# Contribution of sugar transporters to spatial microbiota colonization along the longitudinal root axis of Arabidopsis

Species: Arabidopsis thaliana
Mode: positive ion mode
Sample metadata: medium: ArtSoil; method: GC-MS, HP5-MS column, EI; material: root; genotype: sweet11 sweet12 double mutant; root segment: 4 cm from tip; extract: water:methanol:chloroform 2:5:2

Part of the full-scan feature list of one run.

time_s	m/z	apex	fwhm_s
379	145.1	2.1e3	2
379	83.0	1.7e3	2
380	129.0	3.7e3	2
380	116.0	1.4e3	2
380	132.0	5.4e3	2
382	105.0	4.0e3	2
382	120.0	1.5e3	2
383	191.9	1.2e3	2
383	161.1	5.4e3	1
383	81.0	2.5e3	2
383	193.9	1.1e3	1
384	193.0	3.7e3	1
384	237.0	3.7e3	1
384	191.0	2.2e3	2
384	281.1	4.5e3	2
384	238.0	1.4e3	1
384	151.0	1.0e3	2
386	123.9	1.3e3	1
387	173.1	3.6e3	2
388	159.0	1.4e3	2
388	144.0	2.6e3	2
388	129.0	2.6e3	3
388	99.0	1.3e3	3
388	160.0	5.7e3	2
388	117.0	5.6e3	2
388	98.0	3.4e3	2
388	109.0	1.5e3	3
388	145.0	5.3e3	2
388	83.1	3.0e3	2
389	146.1	2.9e3	2
391	154.0	5.1e3	1
392	120.0	3.4e3	1
392	288.0	1.5e3	1
392	217.0	3.8e3	1
392	189.0	1.2e3	1
393	102.0	2.2e3	2
393	121.0	1.1e3	3
394	97.0	1.5e3	27
395	117.1	5.2e3	2
395	173.1	4.2e3	1
395	144.0	1.4e3	2
395	155.0	2.9e3	1
397	187.1	1.8e3	3
398	280.0	1.4e3	1
398	70.0	4.2e3	2
398	198.0	2.3e3	1
398	296.0	1.1e3	1
398	129.0	6.9e3	2
398	115.1	6.1e3	2
398	160.1	4.5e3	1
398	109.0	3.8e3	2
398	111.0	3.4e3	2
398	71.1	3.3e3	2
398	173.0	3.2e3	1
398	144.0	1.9e3	2
398	113.1	5.8e3	2
398	143.0	4.9e3	2
398	95.0	1.4e3	2
398	161.0	1.2e3	2
398	89.9	1.0e3	3
399	99.0	1.1e3	3
400	136.0	3.0e3	2
400	105.0	4.4e3	2
401	152.0	1.6e3	2
401	244.0	8.1e3	1
401	151.0	4.1e3	2
401	112.0	1.4e3	2
401	273.9	1.3e3	1
401	89.0	1.9e3	2
402	93.9	2.0e3	2
402	191.0	1.9e3	3
402	101.9	1.4e3	3
402	190.1	4.7e3	1
402	100.0	3.4e3	2
402	218.0	2.8e3	1
403	114.0	1.1e3	2
403	204.1	4.4e3	1
406	217.0	1.6e3	2
406	218.0	1.1e3	1
408	111.0	1.3e3	2
409	155.0	3.3e3	1
410	183.0	1.7e3	1
412	155.0	7.9e3	2
412	332.0	5.1e3	1
412	278.1	4.5e3	1
412	209.0	1.7e3	2
412	192.9	1.1e3	2
413	221.0	4.5e3	1
413	88.0	4.0e3	2
413	205.0	2.8e3	2
413	151.0	1.7e3	2
413	222.0	1.3e3	1
413	105.0	5.1e3	3
413	204.0	2.5e3	2
413	85.0	1.3e3	3
413	71.0	3.4e3	2
413	176.0	1.4e3	2
413	65.0	2.1e3	2
413	113.0	1.9e3	2
413	95.1	7.9e3	2
413	141.1	6.2e3	2
413	123.1	6.1e3	2
413	94.0	6.1e3	2
413	80.0	5.7e3	2
413	111.0	4.7e3	2
413	68.1	4.5e3	2
413	112.1	3.6e3	2
413	140.0	3.3e3	2
413	101.0	2.8e3	2
413	114.0	2.5e3	2
413	109.0	2.2e3	2
413	168.1	1.7e3	2
414	93.1	4.2e3	2
414	108.0	4.1e3	2
414	121.0	3.0e3	2
415	197.9	1.1e3	1
415	207.0	7.6e3	2
415	191.0	2.4e3	2
415	266.9	1.8e3	2
415	266.0	1.6e3	1
416	265.0	4.8e3	1
416	249.0	2.9e3	1
416	192.9	2.5e3	2
417	228.0	7.9e3	1
417	129.0	3.0e3	2
417	122.1	8.2e3	2
417	67.0	8.0e3	2
417	138.1	7.5e3	2
417	141.1	7.2e3	2
417	95.1	7.0e3	2
417	123.1	6.7e3	2
417	80.0	6.2e3	2
417	94.1	6.0e3	2
417	93.0	4.9e3	2
417	111.1	4.0e3	2
417	105.0	3.6e3	2
417	70.0	3.6e3	6
417	140.1	3.0e3	2
417	121.0	3.0e3	2
417	101.0	2.8e3	5
417	65.0	1.9e3	2
418	112.0	4.1e3	2
418	108.0	3.6e3	2
419	168.0	1.4e3	4
419	115.0	2.6e3	3
419	182.0	2.5e3	2
420	113.0	7.8e3	2
420	171.0	8.4e3	3
420	181.0	1.0e3	2
420	252.0	2.5e3	3
420	68.0	6.9e3	2
420	109.0	4.3e3	3
420	114.0	4.1e3	2
420	195.1	2.9e3	2
420	71.0	2.9e3	2
420	99.0	2.8e3	2
420	120.0	2.5e3	2
420	161.0	2.5e3	2
420	158.0	1.4e3	1
420	153.0	1.0e3	4
420	212.1	6.5e3	2
420	143.0	4.7e3	2
420	156.0	3.7e3	2
420	100.0	3.2e3	3
420	213.0	1.9e3	1
420	144.0	1.6e3	2
420	196.0	1.5e3	2
420	206.0	1.5e3	2
420	240.0	1.2e3	1
420	196.9	1.1e3	2
420	158.9	1.1e3	2
421	220.1	4.7e3	2
421	167.0	1.7e3	2
421	116.0	1.7e3	4
421	162.0	1.2e3	2
421	92.0	1.1e3	3
421	102.0	2.4e3	3
421	190.1	5.0e3	1
421	174.9	1.8e3	1
421	219.0	3.0e3	1
421	173.0	1.7e3	2
422	204.0	2.2e3	2
422	145.0	1.8e3	2
422	189.0	1.7e3	1
423	125.0	5.9e3	1
423	169.0	3.9e3	2
423	95.0	1.8e3	2
423	161.9	1.5e3	1
423	225.0	4.5e3	1
423	205.0	3.0e3	1
423	209.0	1.0e3	2
423	221.0	2.7e3	2
423	332.0	1.3e3	2
425	151.0	1.7e3	2
425	150.0	7.1e3	2
425	121.9	2.1e3	2
425	124.9	1.1e3	2
425	111.0	1.0e3	2
426	92.0	1.7e3	2
428	99.1	7.2e3	2
428	85.0	6.7e3	2
428	113.0	5.5e3	2
428	114.0	5.5e3	2
428	143.0	5.3e3	2
428	151.0	5.1e3	2
428	129.0	4.0e3	2
428	84.0	3.3e3	2
428	128.0	1.7e3	2
428	137.0	1.7e3	2
428	233.1	1.3e3	2
428	166.0	1.2e3	2
429	189.1	5.4e3	1
429	177.0	4.4e3	2
429	339.0	1.6e3	1
429	250.9	1.4e3	2
430	322.9	1.3e3	1
430	248.9	1.2e3	2
430	111.1	5.6e3	2
430	108.9	1.8e3	2
430	154.0	1.7e3	2
430	258.0	1.5e3	1
430	125.0	1.3e3	1
430	111.0	6.6e3	2
430	83.0	1.5e3	4
430	95.0	1.2e3	3
430	216.0	1.3e3	1
431	112.0	2.4e3	2
431	113.1	6.7e3	2
431	98.0	2.6e3	2
432	146.1	2.0e3	2
433	116.0	3.5e3	2
433	173.0	3.2e3	1
433	101.0	5.9e3	2
433	129.0	3.9e3	2
433	145.0	1.3e3	2
433	160.0	1.9e3	2
433	151.0	1.2e3	2
433	68.0	1.1e3	10
434	82.0	1.4e3	3
434	111.1	3.9e3	2
435	165.0	1.7e3	1
435	119.0	2.4e3	2
436	234.0	2.1e3	1
437	188.1	4.4e3	1
437	146.1	4.1e3	2
437	170.0	2.9e3	1
437	171.0	1.5e3	2
437	142.0	1.4e3	2
437	355.0	6.5e3	1
437	267.0	5.6e3	1
437	165.0	2.5e3	2
438	152.0	3.5e3	2
438	167.0	1.6e3	2
438	221.0	1.1e3	2
438	139.9	1.5e3	1
439	218.0	1.0e3	1
441	191.0	2.9e3	2
441	233.0	1.5e3	1
441	116.0	1.8e3	2
442	156.9	1.3e3	1
442	88.0	1.1e3	4
443	160.0	1.0e3	2
443	201.1	2.0e3	2
444	132.0	4.6e3	2
444	129.0	2.8e3	2
444	145.0	1.4e3	3
445	152.0	1.9e3	2
445	128.0	5.0e3	2
446	267.0	3.4e3	1
446	355.1	3.2e3	2
447	115.0	2.3e3	2
447	188.1	4.0e3	1
447	159.0	2.5e3	2
447	114.0	1.8e3	2
447	68.0	1.1e3	4
447	216.0	4.0e3	1
447	179.0	2.1e3	3
447	217.0	1.2e3	2
448	241.9	1.0e3	1
448	146.1	2.1e3	2
448	178.0	2.4e3	1
448	82.5	1.9e3	1
449	106.0	5.4e3	2
449	195.1	4.3e3	1
451	89.0	3.2e3	2
451	189.0	3.0e3	2
451	285.0	1.9e3	1
451	191.0	4.3e3	2
451	251.0	3.6e3	1
451	192.9	2.4e3	2
451	205.0	2.2e3	2
451	172.0	1.8e3	2
451	279.0	1.2e3	1
451	220.9	1.1e3	2
452	267.0	3.9e3	2
452	150.0	1.9e3	3
452	353.0	1.7e3	2
452	191.9	1.1e3	2
452	176.9	1.0e3	2
452	187.1	4.8e3	2
452	188.1	3.1e3	2
452	170.0	1.7e3	1
452	142.0	1.2e3	2
452	140.0	1.0e3	2
453	117.0	4.5e3	4
453	157.0	1.1e3	2
453	355.0	1.4e3	2
453	97.1	4.4e3	2
453	109.0	3.8e3	1
453	66.9	2.5e3	3
453	124.1	2.5e3	2
453	82.1	2.1e3	2
453	81.0	1.8e3	3
453	83.0	1.3e3	3
453	180.2	1.3e3	1
454	68.1	3.6e3	2
454	99.0	2.1e3	2
454	95.0	1.8e3	3
454	137.0	1.4e3	2
454	89.0	1.8e3	2
454	165.0	1.2e3	3
454	163.0	6.1e3	1
454	98.0	2.1e3	2
454	164.0	1.6e3	1
454	133.0	6.5e3	2
454	211.0	4.6e3	1
454	256.0	3.4e3	2
454	195.0	2.7e3	1
454	119.0	1.9e3	5
454	112.9	1.0e3	4
456	166.0	2.4e3	2
456	168.0	1.2e3	2
456	151.0	3.3e3	1
458	266.9	1.3e3	4
459	355.0	1.3e3	2
459	83.1	1.3e3	2
459	241.0	2.1e3	2
459	187.0	1.4e3	2
461	98.0	2.0e3	3
461	174.0	1.4e3	2
461	129.0	1.1e3	9
461	100.0	6.8e3	2
461	171.1	5.4e3	2
461	101.0	5.2e3	2
461	116.0	4.3e3	2
461	88.1	3.4e3	2
461	60.9	2.9e3	2
461	115.0	2.8e3	2
461	120.0	2.3e3	1
461	173.0	2.0e3	1
461	172.0	2.0e3	1
461	177.0	2.0e3	1
461	190.0	1.5e3	1
461	163.0	1.2e3	1
461	104.1	8.0e3	2
461	176.0	6.7e3	1
461	99.0	5.9e3	2
461	162.0	4.9e3	1
461	105.0	4.4e3	2
461	218.0	2.5e3	1
461	189.0	2.4e3	1
461	87.0	2.2e3	3
461	84.0	1.7e3	2
461	157.0	1.7e3	2
461	203.0	1.2e3	1
461	204.0	1.5e3	2
462	253.0	7.5e3	1
462	140.0	3.1e3	2
462	225.0	2.6e3	2
462	227.0	2.4e3	1
462	236.9	1.7e3	2
462	139.0	7.9e3	2
462	182.9	1.3e3	2
463	217.0	1.1e3	2
463	216.1	2.7e3	1
464	188.0	2.0e3	2
464	171.9	1.4e3	2
464	71.1	7.5e3	2
464	85.1	4.7e3	2
464	128.0	2.2e3	2
464	113.0	1.5e3	2
464	170.1	1.3e3	2
468	145.0	1.1e3	2
469	228.0	1.4e3	1
469	112.1	8.2e3	2
469	181.0	6.3e3	2
469	70.0	3.0e3	3
469	82.0	2.3e3	2
469	151.9	1.2e3	2
470	169.0	3.2e3	1
470	109.0	1.1e3	3
472	216.1	1.7e3	2
472	89.0	2.5e3	2
473	144.9	1.0e3	2
475	214.0	1.2e3	2
476	61.0	1.8e3	2
476	91.0	5.9e3	2
476	118.0	5.9e3	2
476	116.0	4.3e3	2
476	108.0	3.7e3	2
